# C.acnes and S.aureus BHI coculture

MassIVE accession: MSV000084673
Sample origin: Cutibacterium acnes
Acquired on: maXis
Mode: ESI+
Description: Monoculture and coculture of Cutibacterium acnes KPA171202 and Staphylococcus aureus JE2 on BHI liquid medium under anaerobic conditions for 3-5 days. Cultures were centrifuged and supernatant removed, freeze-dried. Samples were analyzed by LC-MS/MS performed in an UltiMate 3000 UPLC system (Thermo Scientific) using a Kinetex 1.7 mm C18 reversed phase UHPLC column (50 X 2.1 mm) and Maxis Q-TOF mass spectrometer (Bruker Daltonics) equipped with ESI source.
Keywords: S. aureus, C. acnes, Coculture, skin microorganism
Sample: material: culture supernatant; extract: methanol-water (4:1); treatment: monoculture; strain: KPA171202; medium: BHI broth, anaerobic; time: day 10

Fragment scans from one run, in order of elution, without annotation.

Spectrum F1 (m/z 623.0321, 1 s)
#Product m/z;Abundance
289.9428;0.06
331.9542;0.12
351.9597;0.08
353.9553;0.05
393.9707;0.24
413.9774;0.14
415.9732;0.13
455.9865;0.20
457.9833;0.07
475.9937;0.22
477.9895;0.39
478.9885;0.04
540.0055;1.00
541.0085;0.12
558.0164;0.34
623.0319;0.97

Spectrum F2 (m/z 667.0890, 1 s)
#Product m/z;Abundance
152.0592;0.13
417.7729;0.04
540.0040;0.10
558.0132;0.06
622.0305;1.00
623.0312;0.15
624.0338;0.06

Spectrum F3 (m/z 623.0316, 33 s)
#Product m/z;Abundance
287.9482;0.04
289.9431;0.07
290.9285;0.04
291.9391;0.04
331.9550;0.11
351.9595;0.08
353.9561;0.05
373.9639;0.04
393.9707;0.22
395.9672;0.05
413.9774;0.14
415.9721;0.15
455.9871;0.20
457.9835;0.07
475.9934;0.22
477.9899;0.39
478.9881;0.04
540.0059;1.00
541.0091;0.12
558.0165;0.34
559.0223;0.04
623.0310;0.97

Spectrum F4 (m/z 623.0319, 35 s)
#Product m/z;Abundance
269.9370;0.04
289.9431;0.07
331.9543;0.11
351.9611;0.09
353.9561;0.05
393.9709;0.23
413.9767;0.13
415.9725;0.14
455.9875;0.20
457.9844;0.06
475.9940;0.22
477.9898;0.37
478.9890;0.05
540.0065;1.00
541.0096;0.12
558.0168;0.33
623.0324;0.95

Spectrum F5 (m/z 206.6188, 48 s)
#Product m/z;Abundance
110.0714;1.00
111.0730;0.08
112.0804;0.05
129.1058;0.09
130.0479;0.17
136.0491;0.06
156.0757;0.10
157.1094;0.05
175.0985;0.08
176.1175;0.13
184.9573;0.04

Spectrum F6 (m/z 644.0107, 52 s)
#Product m/z;Abundance
158.9634;0.10
177.0603;0.34
191.0768;1.00
192.0782;0.08
200.0406;0.13
207.0505;0.11
219.0780;0.04
226.9497;0.17
259.0627;0.07
313.0351;0.09
327.0480;0.12
345.1494;0.11
359.1653;0.11
413.1318;0.08
427.1519;0.08
644.0133;0.26

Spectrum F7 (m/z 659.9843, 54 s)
#Product m/z;Abundance
158.9631;0.10
174.9362;0.05
177.0600;0.38
191.0755;1.00
192.0776;0.07
193.0341;0.13
200.0407;0.13
207.0510;0.23
219.0822;0.07
226.9500;0.37
242.9258;0.16
259.0648;0.06
313.0351;0.09
327.0526;0.32
328.0544;0.05
343.0245;0.05
345.1508;0.07
359.1650;0.11
362.9267;0.06
413.1303;0.04
427.1544;0.06

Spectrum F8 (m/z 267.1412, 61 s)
#Product m/z;Abundance
110.0700;0.51
112.0884;0.14
129.1022;0.28
130.0838;0.17
138.0540;0.66
141.1009;0.16
147.1133;0.32
151.0469;0.15
155.0814;0.47
156.0749;0.29
159.0768;0.14
185.0916;0.18
191.0854;0.15
198.1250;0.24
202.0540;0.18
203.1056;0.14
209.1311;0.15
211.1060;0.15
221.1046;0.23
226.1191;0.17
226.1573;0.26
244.1672;1.00

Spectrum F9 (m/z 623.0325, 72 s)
#Product m/z;Abundance
287.9472;0.05
289.9426;0.05
331.9542;0.10
351.9597;0.08
353.9558;0.04
393.9705;0.21
395.9676;0.04
413.9774;0.14
415.9730;0.11
455.9876;0.17
457.9828;0.05
475.9928;0.22
477.9886;0.36
478.9872;0.04
540.0057;0.96
541.0063;0.12
558.0159;0.33
559.0219;0.04
623.0294;1.00

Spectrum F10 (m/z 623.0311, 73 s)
#Product m/z;Abundance
269.9387;0.05
287.9490;0.04
289.9432;0.07
290.9270;0.04
331.9533;0.11
333.9500;0.04
351.9617;0.08
353.9561;0.05
393.9717;0.22
395.9699;0.06
413.9766;0.13
415.9735;0.13
455.9862;0.21
457.9848;0.06
475.9944;0.22
477.9885;0.38
478.9895;0.05
540.0054;0.96
541.0073;0.13
558.0162;0.35
559.0198;0.04
623.0295;1.00

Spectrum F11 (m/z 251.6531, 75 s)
#Product m/z;Abundance
110.0708;0.04
167.1169;0.11
194.1273;0.17
195.1115;1.00

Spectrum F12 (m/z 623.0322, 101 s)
#Product m/z;Abundance
287.9466;0.04
289.9431;0.08
290.9293;0.04
331.9539;0.11
351.9592;0.09
353.9557;0.05
393.9702;0.22
395.9660;0.04
413.9765;0.13
415.9731;0.14
455.9883;0.19
457.9830;0.06
475.9931;0.23
477.9898;0.38
478.9868;0.04
540.0055;0.96
541.0092;0.10
558.0167;0.32
623.0319;1.00

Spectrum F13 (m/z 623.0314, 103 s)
#Product m/z;Abundance
287.9471;0.04
289.9429;0.06
329.9592;0.04
331.9529;0.10
351.9604;0.09
353.9554;0.04
393.9711;0.20
395.9677;0.04
413.9771;0.11
415.9726;0.14
455.9873;0.17
457.9837;0.06
475.9929;0.20
477.9894;0.38
478.9893;0.04
540.0059;1.00
541.0090;0.11
558.0158;0.36
559.0189;0.05
623.0324;0.98

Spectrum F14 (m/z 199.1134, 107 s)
#Product m/z;Abundance
95.0628;0.04
110.0701;1.00
111.0746;0.09
128.9524;0.04
129.1010;0.05
146.9593;0.08
153.9540;0.06
155.0774;0.05
166.0582;0.10
178.1321;0.09
181.1081;0.05
190.1350;0.06

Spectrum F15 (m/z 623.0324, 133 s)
#Product m/z;Abundance
287.9479;0.04
289.9446;0.05
331.9549;0.10
351.9609;0.06
353.9547;0.04
393.9701;0.19
413.9770;0.11
415.9738;0.12
455.9874;0.17
457.9831;0.05
475.9940;0.19
477.9891;0.37
478.9926;0.04
540.0056;0.92
541.0098;0.11
558.0164;0.30
623.0318;1.00

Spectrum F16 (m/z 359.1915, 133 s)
#Product m/z;Abundance
110.0739;0.05
115.0496;0.04
129.1034;0.10
130.0526;0.04
130.1034;0.05
143.1156;0.13
185.0904;0.04
189.0865;1.00
211.1060;0.05
213.1260;0.05
215.1417;0.05

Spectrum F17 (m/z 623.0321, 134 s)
#Product m/z;Abundance
287.9482;0.04
289.9437;0.07
290.9268;0.05
291.9389;0.05
331.9550;0.12
351.9602;0.10
353.9553;0.05
373.9662;0.04
393.9718;0.23
395.9664;0.04
413.9785;0.15
415.9731;0.13
455.9882;0.20
457.9850;0.06
475.9946;0.22
477.9898;0.39
478.9868;0.05
540.0068;1.00
541.0106;0.11
558.0179;0.33
559.0202;0.05
623.0327;0.94

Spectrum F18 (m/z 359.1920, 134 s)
#Product m/z;Abundance
96.0832;0.04
129.1037;0.04
141.0990;0.15
143.1165;0.34
168.0805;0.05
171.0803;0.06
176.0265;0.04
189.0873;1.00
190.0882;0.09
191.0707;0.05
211.1046;0.10
211.1314;0.04
215.1394;0.06
268.1288;0.04
357.2028;0.04

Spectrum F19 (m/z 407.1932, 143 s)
#Product m/z;Abundance
119.0503;0.05
129.0977;0.14
130.0480;0.06
130.0868;0.08
132.0591;0.07
133.0606;0.11
136.0735;0.32
142.0221;0.05
143.1164;0.06
147.0757;0.54
162.1037;0.06
173.1284;0.27
190.0901;0.07
201.1192;0.12
213.0837;0.06
227.1034;0.25
232.1038;0.06
233.1274;0.16
244.1286;1.00
245.1284;0.10
337.0639;0.06
342.1391;0.06

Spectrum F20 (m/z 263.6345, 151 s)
#Product m/z;Abundance
110.0703;1.00
111.0738;0.05
129.1014;0.06
141.0637;0.08
147.1094;0.06
157.1326;0.07
178.1331;0.04
181.1061;0.09
209.1009;0.10
220.0735;0.04
223.1545;0.04
227.1138;0.55
228.1161;0.07
244.1694;0.12
245.1417;0.06
251.1496;0.05

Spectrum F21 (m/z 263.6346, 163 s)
#Product m/z;Abundance
102.0563;0.05
104.0612;0.04
110.0703;1.00
130.0861;0.05
141.0643;0.04
143.1169;0.15
156.0774;0.10
157.1341;0.08
166.0591;0.13
181.1041;0.08
195.0094;0.04
209.1055;0.15
223.1544;0.05
227.1132;0.82
228.1170;0.13
234.1239;0.07
243.0218;0.04
244.1674;0.26
245.1416;0.08
245.1716;0.06
251.1499;0.11

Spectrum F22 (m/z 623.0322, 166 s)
#Product m/z;Abundance
269.9375;0.04
287.9483;0.05
289.9437;0.06
290.9284;0.04
329.9586;0.04
331.9540;0.12
351.9599;0.09
353.9581;0.04
373.9655;0.04
393.9705;0.25
395.9644;0.05
413.9767;0.15
415.9724;0.16
455.9863;0.22
457.9828;0.06
475.9931;0.23
477.9888;0.43
478.9905;0.05
540.0066;1.00
541.0067;0.12
558.0167;0.35
623.0325;0.95

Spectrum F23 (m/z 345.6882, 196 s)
#Product m/z;Abundance
110.0713;1.00
129.1029;0.36
130.0857;0.22
131.0577;0.07
147.1131;0.41
152.0533;0.12
155.0881;0.09
173.1281;0.26
195.0744;0.07
201.1249;0.12
217.1305;0.33
226.1192;0.16
226.1526;0.13
227.1030;0.07
240.1359;0.09
244.1656;0.47
245.1661;0.16
248.1528;0.07
262.1431;0.39
266.1627;0.18
341.1802;0.14
342.1825;0.07

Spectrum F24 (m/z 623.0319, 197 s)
#Product m/z;Abundance
287.9468;0.04
289.9399;0.08
290.9294;0.04
291.9387;0.05
331.9542;0.15
351.9590;0.08
353.9550;0.05
393.9702;0.22
395.9671;0.04
413.9769;0.15
415.9723;0.13
455.9875;0.20
457.9822;0.06
475.9946;0.21
477.9901;0.39
540.0070;0.95
541.0093;0.12
558.0189;0.34
559.0222;0.04
623.0364;1.00

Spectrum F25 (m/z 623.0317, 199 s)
#Product m/z;Abundance
289.9438;0.05
329.9570;0.04
331.9534;0.10
351.9596;0.08
353.9558;0.04
393.9706;0.22
395.9666;0.05
413.9763;0.14
415.9719;0.13
455.9856;0.19
457.9854;0.05
475.9922;0.22
477.9891;0.38
478.9867;0.06
540.0051;0.97
541.0097;0.10
558.0154;0.32
559.0154;0.04
623.0314;1.00

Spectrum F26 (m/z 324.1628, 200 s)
#Product m/z;Abundance
110.0715;0.06
112.0879;0.06
183.1243;0.06
183.1479;0.07
200.1495;0.08
210.0899;0.05
213.0876;0.09
229.1548;0.08
231.1210;0.04
255.1131;0.04
271.1495;0.07
272.1358;1.00
273.1354;0.10

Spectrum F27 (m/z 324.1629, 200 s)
#Product m/z;Abundance
183.1237;0.05
183.1480;0.10
200.1512;0.08
213.0866;0.10
229.1548;0.08
255.1098;0.07
271.1508;0.04
272.1351;1.00
273.1368;0.13

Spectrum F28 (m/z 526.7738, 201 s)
#Product m/z;Abundance
110.0697;0.20
126.0526;0.11
129.1029;0.27
178.1316;0.09
187.1091;0.09
203.1022;1.00
205.1071;0.08
220.0939;0.10
223.1535;0.47
226.1158;0.20
227.1137;0.35
240.1314;0.16
244.1641;0.24
251.1485;0.22
268.1040;0.09
300.1228;0.10
317.1440;0.17
341.2191;0.43
342.2193;0.15
361.2026;0.12
398.1718;0.11
430.2220;0.09

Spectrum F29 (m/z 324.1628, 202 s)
#Product m/z;Abundance
112.0865;0.04
178.0897;0.04
183.1494;0.07
200.1510;0.09
210.0893;0.05
213.0871;0.06
229.1546;0.08
255.1084;0.06
271.1519;0.05
272.1354;1.00
273.1377;0.13

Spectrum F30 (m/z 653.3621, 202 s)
#Product m/z;Abundance
129.1023;1.00
130.1072;0.11
169.1343;0.59
170.1374;0.11
189.1248;0.16
197.1283;0.67
198.1299;0.12
240.0963;0.14
240.1348;0.23
286.1763;0.96
287.1810;0.15
325.2216;0.14
351.1660;0.12
368.1924;0.18
414.2716;0.19
465.2446;0.29
536.3192;0.16
564.3134;0.24
565.3126;0.13
622.0337;0.08
650.3237;0.08
653.3653;0.83

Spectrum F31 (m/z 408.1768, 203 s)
#Product m/z;Abundance
102.0542;0.05
110.0678;0.12
129.0997;0.07
136.0755;0.31
186.1219;0.04
199.0693;0.04
216.1033;0.05
223.1451;0.04
227.1040;0.06
229.1072;0.05
245.1121;1.00
246.1171;0.12
261.1293;0.05

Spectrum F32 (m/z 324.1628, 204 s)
#Product m/z;Abundance
178.0886;0.04
183.1472;0.06
200.1511;0.08
210.0894;0.06
213.0860;0.07
229.1538;0.08
255.1083;0.06
271.1516;0.06
272.1352;1.00
273.1374;0.14

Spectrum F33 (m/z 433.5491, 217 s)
#Product m/z;Abundance
101.0713;0.18
110.0711;0.40
129.1004;0.20
183.1481;0.31
199.1079;0.22
203.1009;0.15
217.1176;1.00
221.1042;0.30
235.1205;0.19
266.1246;0.27
285.1021;0.39
296.1631;0.28
308.1564;0.19
310.1426;0.31
314.1723;0.32
332.6545;0.24
349.1631;0.20
363.1767;0.22
388.1691;0.46
388.6703;0.22
391.1860;0.20
413.1593;0.56

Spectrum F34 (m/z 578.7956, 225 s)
#Product m/z;Abundance
129.1025;0.05
148.0600;0.06
187.1061;0.13
197.1275;0.05
199.1071;0.06
215.1377;0.06
217.1175;1.00
218.1210;0.12
226.1179;0.07
244.1286;0.04
247.1297;0.05
312.1559;0.09
314.1707;0.07
330.1655;0.13
331.1651;0.08
337.1496;0.05
401.2376;0.06
428.2151;0.04
429.2225;0.07
469.2038;0.07
576.2836;0.08
578.7964;0.08

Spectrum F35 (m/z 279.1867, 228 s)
#Product m/z;Abundance
116.0699;0.56
129.1014;1.00
130.1027;0.06
139.0849;0.05
181.1322;0.05
183.1478;0.09
185.1629;0.08
195.1133;0.07
197.1637;0.10
209.1021;0.07
210.1593;0.21
212.1383;0.15
227.1392;0.06
228.1710;0.09
230.1500;0.57
231.1511;0.08
238.1535;0.06
256.1650;0.31
257.1703;0.05
263.1742;0.09
267.1799;0.07
270.1816;0.09

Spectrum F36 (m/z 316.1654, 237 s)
#Product m/z;Abundance
183.1242;0.08
200.1497;0.12
213.0866;0.12
227.1137;0.06
229.1550;0.08
255.1085;0.09
272.1351;1.00
273.1378;0.14

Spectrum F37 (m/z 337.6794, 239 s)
#Product m/z;Abundance
110.0717;0.04
130.0499;0.13
136.0762;0.29
143.1183;0.38
144.1221;0.04
147.0773;0.37
171.1129;0.06
227.1061;0.21
233.1291;0.39
234.1314;0.06
235.1200;0.07
244.1297;1.00
245.1330;0.15
261.1237;0.13
324.1668;0.06

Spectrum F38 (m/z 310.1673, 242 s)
#Product m/z;Abundance
104.0520;0.15
120.0793;0.07
129.1018;0.18
130.0848;0.11
147.1127;0.25
217.1333;0.42
218.1352;0.05
226.1563;0.12
227.1357;0.04
227.1559;0.04
244.1655;1.00
245.1279;0.13
245.1671;0.17
292.1650;0.07
300.1707;0.06

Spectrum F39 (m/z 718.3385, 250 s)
#Product m/z;Abundance
110.0714;0.28
116.0700;0.18
213.0864;0.07
217.1192;0.05
235.1200;0.10
244.1301;0.13
245.0764;0.24
253.1284;0.17
323.1688;0.06
324.1184;0.07
372.1856;0.05
392.1609;0.13
428.2131;1.00
457.1591;0.25
472.2375;0.08
494.3075;0.06
586.1984;0.19
609.3365;0.07
660.8151;0.07
661.3064;0.06
716.3765;0.06
718.3388;0.55

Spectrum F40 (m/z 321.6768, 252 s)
#Product m/z;Abundance
115.0851;0.41
118.0843;0.14
130.0476;0.09
143.1171;1.00
144.1200;0.08
166.0863;0.09
171.1133;0.09
181.0954;0.07
183.1129;0.26
195.0747;0.13
198.1230;0.46
212.1018;0.16
213.0877;0.10
223.1079;0.09
226.1184;0.85
227.1225;0.21
229.1163;0.14
230.1155;0.13
240.1010;0.08
241.0818;0.09
258.1068;0.17
310.1421;0.08

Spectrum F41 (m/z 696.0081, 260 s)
#Product m/z;Abundance
120.0799;0.10
195.1121;0.10
212.1395;0.11
217.0826;0.08
226.1193;0.15
244.1300;0.06
278.1491;0.08
285.1010;0.08
296.1637;0.07
323.1714;0.25
331.1611;0.28
367.2335;0.06
395.2290;0.11
411.1883;0.06
413.1577;0.06
428.2141;1.00
429.2159;0.22
493.2380;0.06
526.2700;0.06
542.2621;0.06
673.3372;0.09
690.3481;0.07

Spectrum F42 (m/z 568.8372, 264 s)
#Product m/z;Abundance
129.1014;0.04
133.0598;0.04
213.0861;0.13
226.1181;0.17
230.1129;1.00
231.1161;0.11
339.2016;0.12
468.2438;0.22
469.2476;0.05

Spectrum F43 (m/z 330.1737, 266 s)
#Product m/z;Abundance
120.0793;0.15
121.0859;0.04
128.1052;0.12
130.0511;0.07
141.1013;0.16
143.1171;0.20
148.0602;0.20
169.0976;0.18
169.1324;0.11
171.1137;0.23
172.1163;0.05
185.1278;0.05
197.1256;0.07
217.1326;1.00
218.1349;0.09
227.1016;0.15
229.1538;0.07
245.1140;0.82
246.1188;0.10
247.1205;0.05
268.1645;0.24
316.1642;0.04

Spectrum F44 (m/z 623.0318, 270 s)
#Product m/z;Abundance
269.9363;0.04
289.9426;0.06
331.9536;0.10
351.9599;0.07
353.9544;0.04
373.9645;0.04
393.9705;0.21
413.9763;0.13
415.9725;0.13
455.9863;0.19
457.9830;0.06
475.9926;0.22
477.9887;0.36
540.0056;0.93
541.0083;0.11
558.0160;0.31
559.0198;0.04
623.0313;1.00

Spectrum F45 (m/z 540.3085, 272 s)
#Product m/z;Abundance
141.1006;0.05
155.1171;0.08
183.1123;0.11
195.1106;0.05
200.1393;0.67
201.1411;0.07
211.1442;0.04
215.1382;1.00
216.1416;0.11
228.1348;0.11
308.1960;0.11
316.1860;0.07
391.2321;0.07
409.2427;0.10
537.3033;0.07

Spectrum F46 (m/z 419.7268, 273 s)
#Product m/z;Abundance
133.0597;0.10
155.0808;0.46
156.0843;0.05
183.1487;0.37
184.1523;0.05
213.0855;0.28
217.1334;0.35
218.1379;0.05
230.1129;1.00
231.1166;0.13
240.1724;0.14
245.1284;0.22
246.1311;0.05
252.1334;0.28
285.1958;0.04
302.1490;0.06
337.2224;0.49
338.2254;0.13
365.2173;0.27
371.2067;0.05
399.2033;0.18
400.2054;0.06

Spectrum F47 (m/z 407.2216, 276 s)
#Product m/z;Abundance
159.0756;0.30
171.1129;0.07
183.1487;0.69
184.1514;0.09
187.0707;0.26
197.1287;0.05
199.1074;0.14
211.1433;0.46
215.1393;0.15
217.1180;1.00
218.1213;0.10
229.1545;0.04
241.1209;0.07
268.1659;0.06
284.1245;0.07
286.1403;0.07
294.1821;0.13
300.1568;0.05
312.1906;0.29
318.1660;0.08
355.1967;0.06
383.1927;0.10

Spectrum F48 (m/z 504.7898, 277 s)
#Product m/z;Abundance
136.0744;0.15
169.1333;0.05
183.1492;0.05
197.1284;0.05
213.0865;0.12
215.1385;0.05
226.1185;0.18
229.1540;1.00
230.1131;0.61
230.1568;0.14
231.1159;0.06
249.1592;0.11
325.1873;0.06
339.2027;0.11
438.2718;0.05
468.2451;0.14

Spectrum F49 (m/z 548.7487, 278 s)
#Product m/z;Abundance
101.0697;0.06
183.1479;0.10
195.0741;0.06
213.0875;0.10
215.1384;0.15
226.0820;0.07
229.1542;1.00
230.1569;0.15
240.0981;0.08
241.0814;0.29
243.1084;0.14
258.1085;0.12
292.1279;0.05
337.1122;0.08
351.1293;0.07
354.1400;0.06
355.1252;0.06
369.1399;0.18
438.1651;0.06
466.1571;0.09
483.1842;0.11
500.2096;0.10

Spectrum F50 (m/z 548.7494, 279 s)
#Product m/z;Abundance
102.0539;0.05
181.0968;0.06
183.1490;0.12
213.0875;0.09
215.1379;0.16
225.1000;0.05
226.0822;0.08
229.1548;1.00
230.1569;0.14
240.0976;0.07
241.0821;0.22
243.1084;0.14
258.1087;0.13
337.1148;0.07
351.1286;0.06
354.1442;0.06
369.1410;0.17
372.1571;0.05
438.1621;0.06
466.1659;0.07
483.1833;0.12
500.2089;0.08

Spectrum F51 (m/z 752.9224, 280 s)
#Product m/z;Abundance
215.1389;1.00
216.1421;0.09
226.1197;0.13
233.1280;0.10
261.1232;0.12
263.1388;0.34
316.1863;0.13
326.1701;0.20
340.1612;0.21
360.1921;0.11
453.2464;0.30
454.2474;0.09
461.2400;0.11
489.2344;0.58
490.2371;0.18
635.3484;0.18
636.3438;0.16
638.3509;0.22
639.3527;0.09
653.3624;0.50
654.3642;0.17
751.3663;0.79

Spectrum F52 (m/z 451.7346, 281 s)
#Product m/z;Abundance
120.0792;0.84
121.0831;0.10
167.0862;0.14
183.1483;0.16
184.1050;0.10
195.1144;0.07
201.1211;0.10
207.1115;0.16
211.1421;0.10
212.1024;0.25
215.1375;0.24
217.1306;0.09
219.0820;0.13
229.1539;1.00
230.1562;0.09
235.1062;0.13
245.1251;0.07
309.1465;0.12
332.1251;0.15
350.1348;0.49
435.2209;0.16
447.1884;0.08

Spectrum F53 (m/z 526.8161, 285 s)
#Product m/z;Abundance
155.0803;0.06
169.1322;0.04
183.1477;0.05
186.1226;0.05
229.1544;1.00
230.1573;0.12
244.1285;0.12
284.1246;0.04
441.7621;0.05
523.3339;0.04

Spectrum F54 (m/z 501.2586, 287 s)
#Product m/z;Abundance
120.0787;0.05
136.0745;0.08
155.0808;0.19
183.1490;0.19
204.1379;0.06
213.0859;0.23
217.1324;0.08
229.1554;0.05
230.1135;1.00
231.1163;0.10
233.1257;0.09
240.1675;0.06
245.1288;0.10
252.1337;0.15
261.1234;0.12
269.1612;0.05
301.1957;0.05
337.2235;0.23
338.2264;0.05
365.2178;0.10
399.2026;0.05
408.1930;0.05

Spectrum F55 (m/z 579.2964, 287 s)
#Product m/z;Abundance
120.0798;0.05
141.1014;0.04
155.0806;0.05
167.0801;0.06
183.1476;0.07
184.1053;0.04
185.0898;0.04
212.1015;0.12
229.1544;1.00
230.1581;0.14
235.1084;0.04
256.1302;0.05
309.1434;0.09
516.2108;0.04
534.2182;0.11

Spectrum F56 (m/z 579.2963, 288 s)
#Product m/z;Abundance
155.0793;0.05
167.0816;0.07
169.0955;0.05
183.1491;0.07
185.1632;0.05
189.1232;0.06
212.1026;0.15
213.1575;0.06
217.1302;0.05
229.1549;1.00
230.1565;0.12
245.1301;0.04
256.1267;0.07
263.1437;0.04
268.1636;0.04
309.1443;0.07
440.2516;0.05
534.2156;0.08

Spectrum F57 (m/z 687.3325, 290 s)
#Product m/z;Abundance
167.0810;0.05
212.1028;0.16
217.0818;0.18
229.1543;1.00
230.1571;0.13
288.1188;0.10
309.1449;0.05
343.1974;0.05
440.2497;0.25
441.2531;0.06
534.2202;0.13
647.3020;0.07

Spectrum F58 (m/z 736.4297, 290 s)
#Product m/z;Abundance
200.1387;0.04
212.1014;0.04
213.1227;1.00
214.1261;0.12
217.0817;0.04
229.1539;0.26
440.2481;0.10
638.3491;0.05

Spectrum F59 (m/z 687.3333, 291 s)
#Product m/z;Abundance
167.0815;0.05
212.1025;0.18
217.0811;0.19
229.1541;1.00
230.1571;0.13
288.1186;0.09
309.1458;0.05
343.1966;0.05
440.2494;0.25
441.2520;0.06
534.2183;0.14
647.3016;0.06

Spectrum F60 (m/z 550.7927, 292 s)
#Product m/z;Abundance
136.0748;0.14
155.0806;0.10
183.1485;0.12
213.0865;0.14
217.1330;0.12
230.1128;1.00
231.1159;0.11
235.1431;0.18
240.1691;0.04
245.1275;0.10
252.1337;0.10
263.1385;0.09
337.2230;0.34
338.2256;0.06
365.2177;0.23
366.2201;0.04
399.2021;0.07
